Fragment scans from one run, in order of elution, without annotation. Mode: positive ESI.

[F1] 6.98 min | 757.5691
             m/z    INTENSITY (%)
         161.108                3
         176.218                2
         225.999                2
         273.121                2
         319.130                3
         320.109                3
         358.237                3
         376.394                2
         403.255                3
         431.252               11
         432.237                9
         515.381               12
         645.452                8
         657.953                3
         714.249                2
         757.571              100

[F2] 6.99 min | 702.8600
             m/z    INTENSITY (%)
          90.977               38
         158.964               52
         226.952              100
         362.927               19

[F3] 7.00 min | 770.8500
             m/z    INTENSITY (%)
          90.977               33
         158.964               56
         226.952              100
         362.927               26
         430.909                7

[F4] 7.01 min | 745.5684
             m/z    INTENSITY (%)
         195.003               69
         270.330                3
         409.185                6
         521.310                6
         537.610                3
         633.434               18
         745.561              100

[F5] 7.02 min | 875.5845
             m/z    INTENSITY (%)
         185.034                4
         187.112                3
         213.092               15
         231.102                6
         241.085                6
         259.097               36
         261.113                4
         277.107               15
         287.092                8
         305.101               24
         323.112               30
         361.192                3
         442.913                4
         501.319                4
         571.378                4
         815.562               16
         875.582              100

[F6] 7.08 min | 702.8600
             m/z    INTENSITY (%)
          90.977               32
         158.964               45
         226.952              100
         362.926               18

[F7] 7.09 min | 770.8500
             m/z    INTENSITY (%)
          90.977               34
         158.964               59
         226.952              100
         362.929               23
         430.915               10

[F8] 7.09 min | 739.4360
             m/z    INTENSITY (%)
         162.998                5
         245.149               12
         259.165               42
         273.180               13
         287.195               11
         301.211               37
         315.226               12
         571.432               16
         671.449              100

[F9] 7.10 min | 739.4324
             m/z    INTENSITY (%)
         137.018                5
         162.998                4
         180.938                4
         245.149               19
         259.164               61
         273.181               15
         287.196               19
         301.211               53
         315.227               16
         333.201                8
         571.429               17
         671.448              100
         729.257                4

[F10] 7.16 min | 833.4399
             m/z    INTENSITY (%)
         287.196               60
         299.195               52
         333.236                4
         373.234                5
         597.446               13
         697.464              100
         735.542                4

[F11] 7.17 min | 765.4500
             m/z    INTENSITY (%)
         137.019                6
         144.987                4
         287.195               94
         299.196              100
         333.240                5
         361.234               13
         373.233               11
         443.241                5
         597.446               16
         697.463               97

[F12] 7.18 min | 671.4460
             m/z    INTENSITY (%)
         162.998                5
         259.165               98
         273.180               43
         287.195               38
         301.211              100
         333.201               14
         361.236                5
         375.250                6
         571.432               26
         671.448               83

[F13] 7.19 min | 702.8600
             m/z    INTENSITY (%)
          90.977               31
         158.964               53
         226.952              100
         362.929               13

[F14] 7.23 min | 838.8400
             m/z    INTENSITY (%)
          90.977               28
         158.964               47
         226.952              100
         362.926               24
         430.915               19

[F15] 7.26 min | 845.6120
             m/z    INTENSITY (%)
         161.096                3
         187.076                5
         189.091                5
         205.087                4
         207.102               16
         233.080                4
         235.097                5
         251.093                4
         261.076                6
         279.086               17
         288.136                3
         297.097               17
         338.400                2
         350.248                3
         463.877                3
         545.996                3
         561.344               10
         566.396                3
         588.666                3
         603.825                3
         673.466               11
         733.488                5
         785.587               10
         845.614              100

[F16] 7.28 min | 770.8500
             m/z    INTENSITY (%)
          90.977               39
         158.964               56
         226.952              100
         362.927               25
         430.913                8

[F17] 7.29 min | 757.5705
             m/z    INTENSITY (%)
          79.051                3
         115.926                3
         174.833                3
         182.986                3
         246.110                5
         319.127                4
         342.762                4
         353.754                3
         374.787                3
         431.252               13
         432.237               11
         515.383               12
         757.570              100

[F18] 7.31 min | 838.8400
             m/z    INTENSITY (%)
          90.977               28
         158.965               44
         226.952              100
         362.927               23
         430.913               22

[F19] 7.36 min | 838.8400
             m/z    INTENSITY (%)
          90.977               27
         158.964               50
         226.952              100
         362.927               21
         430.915               18

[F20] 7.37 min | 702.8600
             m/z    INTENSITY (%)
          90.977               40
         158.964               54
         226.952              100
         362.926               17

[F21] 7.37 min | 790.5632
             m/z    INTENSITY (%)
         205.086                4
         233.081               18
         233.939                3
         234.084                7
         251.092                4
         261.077                5
         279.086               42
         280.089               14
         297.096               20
         298.099                4
         332.227                3
         362.260                3
         422.144                3
         678.447                5
         790.564              100

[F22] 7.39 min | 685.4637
             m/z    INTENSITY (%)
         137.018               10
         162.997               14
         259.164               56
         273.180               25
         287.195              100
         301.210               30
         315.227               55
         333.202                7
         361.232               11
         585.448               26
         685.462               79

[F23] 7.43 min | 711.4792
             m/z    INTENSITY (%)
          75.922                4
         137.019                6
         182.906                4
         243.001                5
         287.195               87
         299.194               20
         301.210               10
         313.211              100
         361.232                7
         387.250                5
         611.466               18
         711.479               96

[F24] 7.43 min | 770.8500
             m/z    INTENSITY (%)
          90.977               34
         158.964               48
         226.952              100
         362.926               22
         430.915                9

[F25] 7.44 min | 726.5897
             m/z    INTENSITY (%)
         153.055                9
         163.075               22
         181.050               45
         207.065               22
         209.081               33
         235.061               24
         253.071              100
         271.082                6
         309.133               27
         327.145               21
         646.140                5
         684.176                4

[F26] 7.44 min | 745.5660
             m/z    INTENSITY (%)
         157.818                2
         183.031                2
         190.944                2
         195.003               33
         199.784                2
         228.124                2
         253.200                2
         400.402                2
         409.183                3
         521.309                7
         551.504                3
         610.539                2
         633.437               14
         668.411                2
         745.561              100

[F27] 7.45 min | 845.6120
             m/z    INTENSITY (%)
          85.863                2
         138.851                2
         185.897                2
         189.091                3
         195.789                2
         205.086                7
         207.103                2
         233.081               21
         251.092               11
         261.076               17
         279.086               29
         297.097               29
         418.304                2
         561.340                3
         648.948                2
         673.469                3
         733.494                3
         785.584                4
         845.612              100

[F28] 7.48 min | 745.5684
             m/z    INTENSITY (%)
          96.107                3
          99.893                3
         195.003               76
         409.183                5
         521.308               13
         614.956                3
         633.436               26
         745.558              100

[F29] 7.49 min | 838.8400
             m/z    INTENSITY (%)
          90.977               26
         158.964               51
         226.952              100
         362.926               23
         430.914               17

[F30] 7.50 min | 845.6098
             m/z    INTENSITY (%)
         102.019                5
         119.091                6
         187.076                6
         205.086                9
         233.081               32
         251.091               12
         261.076               27
         279.086               39
         297.097               46
         314.231                7
         743.815                6
         845.615              100

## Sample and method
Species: Bacillus subtilis
Instrument: Q Exactive
Preparation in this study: Cultures in LB at 30 C for 18 h; cells quenched in cold methanol, sonicated, dried, resuspended in 50% methanol with 1% formic acid; C18 Kinetex column, Q-Exactive positive DDA, resolution 17,500.
Run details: medium: LB
Study: Bacilus subtilis fungus interaction II
Repository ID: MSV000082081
